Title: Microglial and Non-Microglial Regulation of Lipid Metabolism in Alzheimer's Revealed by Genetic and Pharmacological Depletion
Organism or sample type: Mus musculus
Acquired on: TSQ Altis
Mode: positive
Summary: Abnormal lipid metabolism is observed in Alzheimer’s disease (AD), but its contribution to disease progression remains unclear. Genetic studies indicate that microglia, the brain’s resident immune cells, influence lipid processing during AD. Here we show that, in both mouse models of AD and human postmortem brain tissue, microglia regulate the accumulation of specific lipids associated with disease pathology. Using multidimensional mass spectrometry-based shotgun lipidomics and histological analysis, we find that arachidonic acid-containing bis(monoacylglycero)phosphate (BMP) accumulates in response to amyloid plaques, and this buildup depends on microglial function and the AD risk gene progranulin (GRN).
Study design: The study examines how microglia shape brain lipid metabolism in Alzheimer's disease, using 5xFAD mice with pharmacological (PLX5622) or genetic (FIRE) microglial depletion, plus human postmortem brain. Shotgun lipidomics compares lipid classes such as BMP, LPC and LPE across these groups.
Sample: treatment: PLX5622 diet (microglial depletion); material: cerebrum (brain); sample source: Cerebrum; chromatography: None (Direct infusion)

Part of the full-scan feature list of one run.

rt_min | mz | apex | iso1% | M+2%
12.78 | 606.4 | 1.7e5 | - | -
12.78 | 520.9 | 1.5e5 | - | -
12.79 | 969.3 | 2.6e5 | - | -
12.79 | 657.4 | 2.4e5 | - | -
12.79 | 668.8 | 1.9e5 | - | -
12.79 | 637.7 | 1.9e5 | - | -
12.79 | 956.3 | 1.9e5 | - | -
12.79 | 636.3 | 1.6e5 | - | -
12.81 | 720.4 | 2.5e5 | - | -
12.81 | 986.3 | 2.2e5 | - | -
12.81 | 960.8 | 2.1e5 | - | -
12.83 | 928.6 | 2.6e5 | - | -
12.83 | 968.4 | 2.4e5 | - | -
12.83 | 607.4 | 1.9e5 | - | -
12.83 | 634.0 | 1.7e5 | - | -
12.84 | 645.2 | 2.3e5 | - | -
12.84 | 647.2 | 2.3e5 | - | -
12.84 | 659.9 | 2.0e5 | - | -
12.84 | 656.2 | 1.9e5 | - | -
12.84 | 560.4 | 1.9e5 | - | -
12.84 | 649.9 | 1.9e5 | - | -
12.86 | 574.0 | 2.3e5 | - | -
12.88 | 991.5 | 2.3e5 | - | -
12.88 | 919.1 | 2.1e5 | - | -
12.88 | 568.4 | 1.4e5 | - | -
12.89 | 507.3 | 2.5e5 | - | -
12.89 | 931.2 | 2.2e5 | - | -
12.89 | 563.1 | 1.9e5 | - | -
12.91 | 900.2 | 2.7e5 | - | -
12.91 | 933.0 | 2.4e5 | - | -
12.91 | 904.0 | 2.1e5 | - | -
12.91 | 509.8 | 2.0e5 | - | -
12.93 | 869.3 | 2.7e5 | - | -
12.94 | 977.8 | 2.4e5 | - | -
